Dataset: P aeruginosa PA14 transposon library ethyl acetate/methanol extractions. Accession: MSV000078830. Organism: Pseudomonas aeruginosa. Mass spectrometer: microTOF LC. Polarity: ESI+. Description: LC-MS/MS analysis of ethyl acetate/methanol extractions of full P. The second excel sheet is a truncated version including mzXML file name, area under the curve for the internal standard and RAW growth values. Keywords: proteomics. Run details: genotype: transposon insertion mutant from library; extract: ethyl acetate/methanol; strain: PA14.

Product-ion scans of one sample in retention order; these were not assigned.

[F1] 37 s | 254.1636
ABUNDANT [20-100%]:
167.1154, 195.1102
LESS ABUNDANT [5-20%]:
70.0658, 84.0733, 97.0635, 98.0612, 110.0755, 125.0744, 126.0721, 140.0741, 150.9596, 154.0688, 168.0185, 168.1259, 176.0182, 193.0981, 194.1245, 196.1151, 198.9308, 206.0266, 212.9175, 216.9450, 225.0462, 234.9451, 236.9475
LOW ABUNDANCE [0-5%]:
122.0962, 212.1462, 232.8969

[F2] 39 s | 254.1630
ABUNDANT [20-100%]:
195.1127
LESS ABUNDANT [5-20%]:
125.0742, 167.1198, 185.1063, 196.1132, 198.9333, 234.9565, 254.1601
LOW ABUNDANCE [0-5%]:
82.0639, 88.0708, 97.0705, 98.0594, 122.0971, 136.0758, 154.0858, 160.0851, 165.0712, 194.1231, 195.1960, 197.1266, 205.0960, 216.9279, 217.0030, 219.2151, 220.1126, 252.1723

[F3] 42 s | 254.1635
ABUNDANT [20-100%]:
167.1190, 195.1113
LESS ABUNDANT [5-20%]:
98.0610, 122.0957, 125.0714, 194.1296, 196.1117, 254.1605
LOW ABUNDANCE [0-5%]:
70.0663, 120.0772, 126.0760, 137.0740, 143.0175, 154.0701, 166.1250, 168.1273, 176.0958, 179.0516, 184.9590, 189.0732, 195.0110, 197.1150, 200.9909, 209.1414, 234.9558, 235.0828, 235.9436, 236.1199, 237.1402

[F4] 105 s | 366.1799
ABUNDANT [20-100%]:
136.0731, 166.0637, 203.1021
LESS ABUNDANT [5-20%]:
70.0664, 84.0797, 109.0624, 116.0674, 120.0564, 129.0969, 137.0816, 141.1486, 156.0762, 179.1115, 185.0979, 190.1353, 193.1353, 204.1053, 205.1054, 216.0878, 218.0938, 222.0083, 223.1018, 223.9881, 235.1193, 236.1103, 237.0907, 253.1250, 254.1096, 261.1071, 271.1093, 275.1544, 290.1340, 314.1157, 317.1051, 319.1401, 348.0280

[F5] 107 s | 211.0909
ABUNDANT [20-100%]:
168.0687, 183.0950, 196.0626
LESS ABUNDANT [5-20%]:
69.0725, 132.0323, 143.1171, 154.0750, 169.0684, 182.0809, 184.0964
LOW ABUNDANCE [0-5%]:
117.0656, 138.1288, 162.1001, 166.0681, 168.9172, 170.0841

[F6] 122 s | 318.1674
ABUNDANT [20-100%]:
70.0656, 227.1198, 300.1728
LESS ABUNDANT [5-20%]:
86.0964, 116.0728, 124.0742, 125.0697, 126.0773, 147.1082, 153.0912, 176.1215, 181.0956, 203.1153, 213.1190, 217.1339, 226.1475, 229.1292, 244.1632, 254.1302, 255.1096, 261.1176, 281.1181, 282.1664, 301.1586
LOW ABUNDANCE [0-5%]:
85.0844, 106.0680, 130.0765, 135.0965, 151.0865, 152.0752, 156.1037, 190.1004, 244.0508, 283.1127, 290.1561, 310.0735

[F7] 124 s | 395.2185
ABUNDANT [20-100%]:
110.0732, 155.0929, 183.1458, 217.1229, 249.0934, 266.1252, 267.1232, 314.1678
LESS ABUNDANT [5-20%]:
70.0636, 129.0684, 153.0676, 176.0777, 197.1296, 199.1092, 203.0937, 204.0759, 211.1435, 218.1134, 221.0961, 229.1601, 235.1327, 240.0944, 244.1609, 245.1180, 246.1969, 250.0951, 253.0853, 259.1342, 291.1130, 296.1328, 297.1142, 300.1465, 321.1911, 345.1770, 363.1778, 364.1785

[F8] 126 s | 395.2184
ABUNDANT [20-100%]:
70.0633, 110.0700, 155.0941, 217.1175, 221.1081, 245.1152, 249.1008, 266.1259
LESS ABUNDANT [5-20%]:
86.0968, 101.0678, 120.0859, 136.0917, 144.0800, 156.0896, 170.0596, 176.0871, 183.1582, 190.0749, 193.1203, 199.1172, 208.1209, 209.0856, 225.1399, 226.0738, 235.1203, 238.1379, 248.1230, 260.1310, 267.1319, 287.1577, 314.1801, 322.1666, 328.1475, 334.1902, 345.1717, 373.3877

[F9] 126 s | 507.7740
ABUNDANT [20-100%]:
191.0804, 217.1193, 235.1198, 266.1277, 314.1694, 346.1586, 363.1864
LESS ABUNDANT [5-20%]:
86.0943, 101.0678, 110.0714, 129.0615, 155.0934, 159.0958, 181.0948, 183.1514, 208.1081, 213.1243, 218.1246, 223.1221, 232.1228, 237.1216, 244.1447, 246.1275, 264.1351, 272.1509, 296.1708, 300.1367, 315.1869, 318.1634, 328.1914, 339.1978, 345.1696, 364.1833, 473.2157, 474.2021, 491.2319

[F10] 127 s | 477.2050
ABUNDANT [20-100%]:
215.1423, 237.1175, 378.1298
LESS ABUNDANT [5-20%]:
70.0615, 86.0980, 116.0749, 132.1060, 138.0519, 147.0715, 151.0637, 154.1661, 155.1172, 169.1305, 174.1028, 203.1096, 210.0934, 214.0526, 229.1521, 238.1238, 249.0968, 251.0316, 255.0898, 263.0633, 278.1563, 279.1434, 281.0748, 312.1549, 315.0445, 315.1577, 337.1645, 342.1739, 368.1103, 379.1245, 380.1499, 391.1327, 429.1910

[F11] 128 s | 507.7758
ABUNDANT [20-100%]:
110.0706, 217.1192, 266.1254, 314.1699, 345.1667, 363.1779, 474.2129
LESS ABUNDANT [5-20%]:
70.0641, 155.0923, 181.1004, 182.0958, 183.1461, 191.0804, 199.1067, 208.1085, 209.1009, 213.1233, 218.1198, 221.1032, 235.1152, 237.1198, 246.1214, 249.0979, 300.1470, 315.1749, 328.1760, 339.2019, 346.1537, 364.1793, 380.1957, 446.2153, 448.2698, 473.2239, 475.2120, 476.2551, 491.2375

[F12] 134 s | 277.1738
ABUNDANT [20-100%]:
70.0653, 84.0441, 86.0956, 115.0865, 137.0713, 169.1343, 183.1508, 211.1468, 227.1041, 244.1313
LESS ABUNDANT [5-20%]:
71.0678, 72.0816, 96.0438, 123.0857, 124.0706, 130.0533, 134.1024, 141.1339, 144.0414, 147.0747, 151.1259, 152.1149, 153.1464, 170.1372, 181.0966, 194.1311, 197.1316, 198.1194, 209.1819, 212.1488, 213.1527, 228.1096, 235.9348, 264.2211, 265.2087, 272.1712

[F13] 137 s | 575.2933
ABUNDANT [20-100%]:
216.0957, 217.1317, 226.1182, 245.1300, 331.1602, 428.2172, 429.2247
LESS ABUNDANT [5-20%]:
120.0797, 121.0857, 173.9632, 176.0713, 194.1206, 198.1245, 201.1364, 209.0871, 213.1200, 214.0938, 218.1396, 227.1239, 229.1559, 234.1132, 244.1336, 246.1348, 263.0955, 304.1823, 314.1516, 323.1659, 332.1687, 333.2776, 341.1902, 410.1919, 422.2200, 446.2859, 447.2619, 546.2057
LOW ABUNDANCE [0-5%]:
257.0657

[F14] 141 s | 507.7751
ABUNDANT [20-100%]:
110.0720, 181.0948, 209.0942, 217.1185, 232.1220, 235.1207, 266.1235, 314.1708, 345.1689, 346.1518, 363.1789, 446.2210, 474.2092
LESS ABUNDANT [5-20%]:
70.0666, 116.0746, 155.0955, 166.1245, 182.1014, 183.1503, 191.0737, 201.0820, 208.1112, 218.1226, 223.1227, 229.1468, 245.1876, 249.0957, 296.1569, 300.1407, 328.1696, 332.1242, 372.1436, 441.2501, 445.2356, 473.2295, 491.2196

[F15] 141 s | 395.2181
ABUNDANT [20-100%]:
155.0941, 249.0955, 266.1237
LESS ABUNDANT [5-20%]:
70.0643, 84.0449, 86.0965, 110.0722, 140.0079, 199.0085, 199.1164, 208.0903, 209.0961, 211.0454, 217.1144, 221.1010, 231.1326, 233.1039, 240.0251, 246.1211, 248.1106, 250.1429, 253.1561, 268.1271, 270.1243, 289.3319, 296.1555, 300.1404, 305.1217, 317.0605, 327.1500, 328.1410, 329.1475, 330.1428, 339.2147, 366.2038, 383.1176

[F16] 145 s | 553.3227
ABUNDANT [20-100%]:
211.1452, 212.1089, 229.1553, 230.1169, 244.1306
LESS ABUNDANT [5-20%]:
70.0677, 183.1502, 184.1082, 199.1794, 213.0963, 227.1809, 231.1617, 239.1349, 243.0763, 245.1149, 267.1367, 307.1649, 309.1445, 325.1862, 326.1772, 327.1573, 343.1912, 440.2384
LOW ABUNDANCE [0-5%]:
167.0779, 170.1377, 195.0768, 197.1157, 205.1242, 232.1609, 235.0739, 284.1660, 407.2751, 422.2461, 439.1961, 459.2647, 553.3307

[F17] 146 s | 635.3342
ABUNDANT [20-100%]:
217.1218, 314.1720, 315.1736
LESS ABUNDANT [5-20%]:
70.0612, 72.0761, 102.0502, 146.0910, 170.0508, 183.1506, 191.0862, 195.1180, 196.0616, 212.1344, 229.1455, 230.1240, 244.1288, 245.1137, 263.1389, 265.0466, 272.1395, 277.0873, 295.1068, 296.1696, 316.1793, 326.1708, 339.0973, 341.1823, 382.1768, 392.1605, 392.2603, 395.1932, 419.1814, 420.2599, 421.2509, 434.2487, 538.7525

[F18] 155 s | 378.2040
ABUNDANT [20-100%]:
70.0646, 86.0966, 157.0607, 167.0823, 175.0728, 195.0775, 203.0644, 212.1040, 229.1564, 239.1327, 263.1376, 309.1458
LESS ABUNDANT [5-20%]:
69.0673, 87.1000, 112.0382, 115.0521, 122.0555, 125.0686, 132.0984, 141.1016, 150.0451, 176.0698, 183.1366, 184.1139, 185.1120, 196.0655, 201.1227, 219.0558, 226.1161, 230.1519, 264.1327, 270.1410, 280.1609, 299.1329, 300.1166, 308.1652

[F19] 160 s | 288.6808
ABUNDANT [20-100%]:
110.0711, 116.0694, 178.1336, 223.1528, 251.1542
LESS ABUNDANT [5-20%]:
70.0664, 82.0467, 83.0659, 85.0763, 108.0133, 111.0752, 150.9845, 158.0675, 163.0669, 164.0941, 166.1170, 172.0762, 179.1457, 181.1047, 186.0270, 198.0830, 206.1379, 211.0727, 214.0651, 217.1442, 218.1222, 224.1651, 252.1551, 274.2071, 286.1849

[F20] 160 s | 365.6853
ABUNDANT [20-100%]:
70.0664, 147.1139, 167.0825, 168.0855, 217.1324, 244.1671
LESS ABUNDANT [5-20%]:
84.0798, 94.0613, 99.0526, 110.0699, 115.0876, 119.0598, 120.0820, 122.0621, 123.0429, 130.0838, 136.0686, 136.1207, 148.1239, 170.1003, 175.1078, 188.1018, 209.1325, 211.0449, 215.0828, 226.1525, 227.1447, 236.0810, 245.1697, 255.1675, 270.1866, 288.1399, 300.0872, 324.1357, 331.1273, 363.1843

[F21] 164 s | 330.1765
ABUNDANT [20-100%]:
84.0450, 169.0993, 199.1167, 217.1352, 270.1591, 298.1581
LESS ABUNDANT [5-20%]:
70.0677, 71.0679, 72.0787, 73.0861, 103.0573, 118.0955, 120.0841, 130.0624, 132.0764, 137.0706, 141.1072, 146.0989, 148.0623, 151.0917, 163.0430, 168.1116, 170.1009, 173.0900, 183.1097, 191.0160, 212.0933, 218.1417, 227.1030, 228.1193, 229.1216, 230.1068, 239.0980, 245.1322, 249.0958, 255.1073

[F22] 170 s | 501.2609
ABUNDANT [20-100%]:
155.0825, 213.0865, 230.1146, 233.1259, 252.1361, 337.2247
LESS ABUNDANT [5-20%]:
70.0642, 136.0803, 183.0763, 183.1473, 184.1569, 204.1420, 216.0940, 217.1339, 229.0944, 231.1179, 234.1366, 240.1697, 245.1339, 246.1361, 253.1329, 261.1283, 285.1943, 290.1429, 301.1955, 302.1520, 329.1823, 335.2000, 362.1950, 365.2161, 387.2139, 400.1920, 408.1971, 448.2670, 476.2540
LOW ABUNDANCE [0-5%]:
468.2608

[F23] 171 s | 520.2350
ABUNDANT [20-100%]:
310.1526, 391.6827, 392.1827, 394.1991, 463.2173, 475.7230, 476.2286, 511.7168, 512.2158
LESS ABUNDANT [5-20%]:
228.0902, 231.1229, 233.1234, 239.1076, 257.1574, 267.1157, 282.1184, 299.1390, 311.1396, 324.1441, 338.1590, 338.6557, 357.6912, 359.6573, 393.6733, 394.6970, 400.1839, 407.6637, 429.8369, 430.1823, 430.6885, 439.2004, 454.2050, 454.7137, 462.7325, 476.7256, 478.2112

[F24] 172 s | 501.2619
ABUNDANT [20-100%]:
136.0746, 155.0810, 229.0975, 230.1156, 233.1248, 245.1274, 337.2212
LESS ABUNDANT [5-20%]:
70.0640, 115.0877, 120.0798, 137.0818, 156.0858, 183.1494, 184.0737, 188.1075, 205.1422, 213.0888, 214.0834, 217.1373, 218.1290, 224.1411, 231.1133, 239.1270, 240.1752, 252.1320, 261.1295, 301.1981, 302.1435, 329.1868, 330.1424, 362.1807, 365.2222, 366.2106, 387.2224, 395.0359, 399.1970

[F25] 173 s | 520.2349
ABUNDANT [20-100%]:
233.0647, 272.1361, 289.1291, 391.6841, 394.1873, 422.1844, 430.1845, 462.7403, 475.7255, 476.2285, 512.2268
LESS ABUNDANT [5-20%]:
136.0762, 214.0932, 229.1500, 258.0983, 262.1839, 267.1258, 271.1306, 273.1495, 286.1420, 296.1366, 314.1241, 318.1356, 345.6662, 346.1759, 349.6634, 358.6963, 371.6883, 372.1923, 392.1851, 393.1849, 425.1447, 438.7360, 454.7045, 467.7447, 468.2273

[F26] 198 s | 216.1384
ABUNDANT [20-100%]:
159.0702, 160.0722, 216.1380
LESS ABUNDANT [5-20%]:
120.0845, 152.9490, 158.0617, 170.1835, 172.0776, 173.0727, 187.1503, 194.8401, 198.9812

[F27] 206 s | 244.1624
ABUNDANT [20-100%]:
159.0652, 160.0709, 172.0787, 175.0656, 184.0760, 185.0805, 242.1575
LESS ABUNDANT [5-20%]:
118.0673, 120.0843, 146.0636, 154.0623, 158.0793, 162.0509, 174.9644, 176.0706, 186.0800, 198.0918, 210.0921, 212.1110, 224.1079, 225.1055

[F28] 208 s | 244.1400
ABUNDANT [20-100%]:
158.0605, 159.0663, 172.0731, 175.0595, 176.0705
LESS ABUNDANT [5-20%]:
105.0464, 116.0468, 130.0642, 131.0305, 132.0467, 144.0486, 146.0598, 151.0472, 160.0753, 162.0611, 168.0804, 170.0587, 173.0849, 174.0551, 177.0361, 179.0603, 183.0680, 184.0800, 185.0865, 186.0998, 188.0609, 189.0734, 196.0786, 197.0859, 198.0926, 199.0979, 210.0916, 211.0912, 216.1058, 242.1580
LOW ABUNDANCE [0-5%]:
202.0860

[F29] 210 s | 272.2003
ABUNDANT [20-100%]:
184.0745, 185.0824, 186.0903, 270.1840, 272.1982
LESS ABUNDANT [5-20%]:
130.0623, 142.0668, 153.0439, 158.0519, 159.0688, 160.0687, 162.0551, 168.0784, 172.0660, 173.0887, 176.0711, 177.0406, 183.0661, 187.0983, 188.0673, 198.0874, 200.0980, 209.0869, 209.9450, 212.9573

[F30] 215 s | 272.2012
ABUNDANT [20-100%]:
159.0667, 184.0742, 270.1861, 272.1991
LESS ABUNDANT [5-20%]:
70.0665, 130.0672, 134.0540, 146.0601, 172.0726, 173.0859, 175.0637, 176.0794, 183.0660, 185.0809, 188.0815, 200.0735, 226.1305
LOW ABUNDANCE [0-5%]:
95.0966, 102.9665, 104.0429, 160.0735, 169.9759, 186.0885, 198.0874, 199.0983, 207.0548, 213.1152, 216.0658, 237.0716, 240.0941, 256.1667

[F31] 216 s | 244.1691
ABUNDANT [20-100%]:
159.0688, 172.0736, 184.0765, 244.1705
LESS ABUNDANT [5-20%]:
128.0493, 131.0528, 145.0528, 146.0602, 160.0729, 164.0781, 175.0626, 185.0778, 188.0673, 195.9362, 198.0924, 200.0259, 240.9246, 242.1553
LOW ABUNDANCE [0-5%]:
130.0623, 147.0633, 158.0599, 173.0849, 179.0096, 186.0535, 200.1070

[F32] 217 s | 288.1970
ABUNDANT [20-100%]:
159.0663, 175.0597, 184.0769, 186.0829, 270.1824, 286.1792, 288.1976
LESS ABUNDANT [5-20%]:
91.0569, 92.0571, 130.0623, 144.0489, 157.9317, 158.0580, 160.0685, 161.0792, 162.0595, 167.0687, 172.0746, 176.0670, 180.9250, 187.0547, 189.0739, 191.0598, 197.9489, 198.0906, 201.0842, 202.0865, 210.0927, 213.1154, 214.1029, 224.1509, 228.2250, 244.1707, 271.2217
LOW ABUNDANCE [0-5%]:
185.0897, 188.0848

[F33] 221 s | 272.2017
ABUNDANT [20-100%]:
159.0688, 172.0760, 184.0752, 185.0823, 270.1849, 272.2009
LESS ABUNDANT [5-20%]:
159.1354, 175.0660, 186.0901, 200.0742, 268.1584
LOW ABUNDANCE [0-5%]:
78.0441, 130.0656, 156.0787, 158.0552, 160.0643, 168.0916, 171.0632, 173.0813, 174.0859, 176.0795, 181.0878, 185.9204, 187.0894, 188.0672, 198.0923, 199.1073, 254.1407

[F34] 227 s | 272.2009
ABUNDANT [20-100%]:
159.0680, 172.0764, 184.0742, 270.1857, 272.2004
LESS ABUNDANT [5-20%]:
130.0619, 160.0722, 168.0778, 173.0801, 185.0836, 186.0856
LOW ABUNDANCE [0-5%]:
132.0686, 145.0524, 146.0550, 147.0743, 147.9144, 156.0783, 158.0576, 160.9089, 170.0586, 175.0651, 177.9447, 180.0767, 183.0828, 185.2159, 187.0912, 188.0692, 198.0940, 200.1064, 202.0913, 212.9287, 214.1150, 215.1200, 232.0923, 236.0809, 258.1491

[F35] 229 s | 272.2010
ABUNDANT [20-100%]:
159.0679, 172.0792, 184.0768, 185.0835, 270.1867, 272.2010
LESS ABUNDANT [5-20%]:
168.0835, 175.0609, 186.0912, 198.0891
LOW ABUNDANCE [0-5%]:
130.0692, 146.0521, 147.0630, 148.0230, 158.0595, 158.2010, 160.0741, 162.0510, 169.0876, 173.0847, 174.0382, 178.0723, 187.0859, 199.0960, 200.1065, 202.0860, 230.1640, 240.1332, 256.1765

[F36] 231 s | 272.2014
ABUNDANT [20-100%]:
159.0670, 172.0744, 184.0746, 270.1874, 272.2008
LESS ABUNDANT [5-20%]:
160.0697, 175.0604, 185.0806, 186.0850, 214.1310
LOW ABUNDANCE [0-5%]:
116.0334, 128.0638, 132.0471, 143.1172, 145.0529, 146.0603, 158.0548, 162.0515, 167.0800, 168.0784, 169.0798, 170.0739, 173.0840, 178.0644, 183.0668, 187.0809, 188.0868, 198.0925, 199.1075, 200.1106, 212.1134, 224.1128, 245.1379, 256.1772, 266.7410, 269.1512

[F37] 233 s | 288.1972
ABUNDANT [20-100%]:
159.0686, 175.0641, 286.1815, 288.1959
LESS ABUNDANT [5-20%]:
146.0584, 154.0629, 158.0590, 160.0710, 161.0712, 162.0577, 172.0749, 184.0726, 186.0570, 198.0896, 199.0943
LOW ABUNDANCE [0-5%]:
118.0677, 130.0740, 132.0471, 143.0639, 144.0453, 151.1103, 163.0592, 173.0815, 180.0688, 185.0881, 187.0927, 188.0730, 201.0756, 212.1071, 229.1988, 240.1386, 244.1709, 254.1505, 260.2024, 268.1691, 270.1783

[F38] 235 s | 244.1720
ABUNDANT [20-100%]:
159.0682, 172.0751, 184.0758, 244.1711
LESS ABUNDANT [5-20%]:
160.0732, 185.0842, 242.1545
LOW ABUNDANCE [0-5%]:
130.0646, 131.0696, 158.0591, 168.0829, 173.0839, 175.0643, 186.0872

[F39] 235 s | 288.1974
ABUNDANT [20-100%]:
159.0676, 184.0753, 198.0894, 286.1818, 288.1971
LESS ABUNDANT [5-20%]:
162.0591, 172.0774, 175.0624, 188.0658, 199.0962, 212.1041, 240.1449
LOW ABUNDANCE [0-5%]:
120.0459, 130.0694, 138.0088, 146.0533, 147.0632, 148.0387, 156.0809, 160.0728, 163.0611, 173.0728, 174.0548, 176.0723, 183.0708, 185.0788, 186.0676, 187.0745, 214.1213, 226.1174, 229.1694, 241.1421, 242.1626, 254.1609, 256.1768, 270.1843

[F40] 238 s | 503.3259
ABUNDANT [20-100%]:
244.1714, 260.1624
LESS ABUNDANT [5-20%]:
153.1248, 242.1570, 245.1746, 246.1953, 261.1677, 402.0096
LOW ABUNDANCE [0-5%]:
136.1285, 241.2315, 243.2156, 268.0960, 319.1298, 366.8630, 373.1405
